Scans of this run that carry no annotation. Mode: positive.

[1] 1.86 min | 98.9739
mass/charge	RA [%]
98.9743	100
97.9930	4

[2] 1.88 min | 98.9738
mass/charge	RA [%]
98.9750	100
98.9413	4

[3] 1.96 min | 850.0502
mass/charge	RA [%]
850.0526	94
808.9977	36
807.9979	100
675.9741	24
655.9745	24
451.9500	12
319.9268	10
281.9448	10
227.9276	9
155.9790	10

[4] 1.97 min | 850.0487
mass/charge	RA [%]
850.0485	41
808.9953	17
808.0020	100
704.7108	5
675.9919	12
563.9660	10
451.9631	4
391.9539	7
179.9800	4

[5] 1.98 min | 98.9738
mass/charge	RA [%]
98.9989	3
98.9738	100

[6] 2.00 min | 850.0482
mass/charge	RA [%]
850.0431	38
808.9987	23
807.9958	100
695.9825	11
694.9943	8
694.0029	7
678.7979	8
675.9670	7
655.9763	15
475.8211	10

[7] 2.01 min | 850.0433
mass/charge	RA [%]
850.0393	24
809.0034	23
808.0021	100
695.9844	6
675.9706	20
655.9606	6
563.9628	8
543.9696	5
300.9320	5
243.9388	5

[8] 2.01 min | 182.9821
mass/charge	RA [%]
182.9858	15
163.9774	20
159.9666	100
158.9738	16
141.9760	16
141.9562	55
140.9655	21
113.9633	22
98.9742	15
97.9699	31

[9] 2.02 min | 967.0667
mass/charge	RA [%]
962.9890	12
923.0261	27
922.9910	16
922.0121	100
914.5806	12
784.7552	9
677.9890	13
565.9486	11
463.7239	9
401.3293	11

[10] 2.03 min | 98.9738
mass/charge	RA [%]
98.9750	100
98.8102	3
97.9887	4
97.9683	2

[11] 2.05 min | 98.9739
mass/charge	RA [%]
99.0249	1
98.9740	100
98.9509	4

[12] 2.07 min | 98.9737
mass/charge	RA [%]
98.9733	100

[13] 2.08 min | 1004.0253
mass/charge	RA [%]
945.0156	11
944.9601	12
943.9869	100
793.2021	12
732.7458	10
627.7402	10
584.6216	11
483.9110	13
84.0778	10
83.0189	9

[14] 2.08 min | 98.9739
mass/charge	RA [%]
99.2177	3
98.9742	100

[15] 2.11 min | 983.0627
mass/charge	RA [%]
943.9915	8
923.0378	15
922.9794	6
922.0067	100
890.2039	6
790.9775	5
789.9915	11
769.9754	6
580.8438	5
526.4975	5

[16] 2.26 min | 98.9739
mass/charge	RA [%]
98.9739	100
98.0221	2

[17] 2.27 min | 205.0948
mass/charge	RA [%]
195.0187	14
189.0721	17
188.0686	100
177.0061	40
176.9865	23
163.0137	18
158.9959	22
146.0594	38
144.0789	18
98.9732	70

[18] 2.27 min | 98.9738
mass/charge	RA [%]
99.0840	2
99.0200	2
98.9746	100
98.9273	2
98.8719	2
97.9899	3

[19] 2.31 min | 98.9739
mass/charge	RA [%]
99.0405	1
98.9738	100
98.8906	3
98.0606	3

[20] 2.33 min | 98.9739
mass/charge	RA [%]
98.9738	100
97.9686	2

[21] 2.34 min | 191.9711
mass/charge	RA [%]
191.9718	40
173.9603	31
156.1115	14
150.9647	18
145.0173	13
144.9813	15
142.9560	25
132.9576	100
131.0022	13
101.9717	13

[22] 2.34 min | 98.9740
mass/charge	RA [%]
98.9743	100
97.9647	3

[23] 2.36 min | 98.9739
mass/charge	RA [%]
98.9736	100
98.0572	2

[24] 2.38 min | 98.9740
mass/charge	RA [%]
99.1953	3
98.9737	100

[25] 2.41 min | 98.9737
mass/charge	RA [%]
98.9735	100

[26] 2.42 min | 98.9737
mass/charge	RA [%]
99.0763	4
98.9741	100

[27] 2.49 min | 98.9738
mass/charge	RA [%]
98.9737	100
98.9476	2

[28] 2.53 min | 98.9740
mass/charge	RA [%]
98.9746	100
98.4529	4

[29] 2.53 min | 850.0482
mass/charge	RA [%]
850.0474	63
809.0715	9
808.9957	29
808.0001	100
807.8315	10
704.4158	7
684.2968	7
675.9805	13
451.9589	11
388.9996	8

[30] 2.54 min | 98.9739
mass/charge	RA [%]
98.9741	100
96.5253	1

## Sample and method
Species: Mus musculus
Acquired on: maXis
Health: autism spectrum disorder model
Study: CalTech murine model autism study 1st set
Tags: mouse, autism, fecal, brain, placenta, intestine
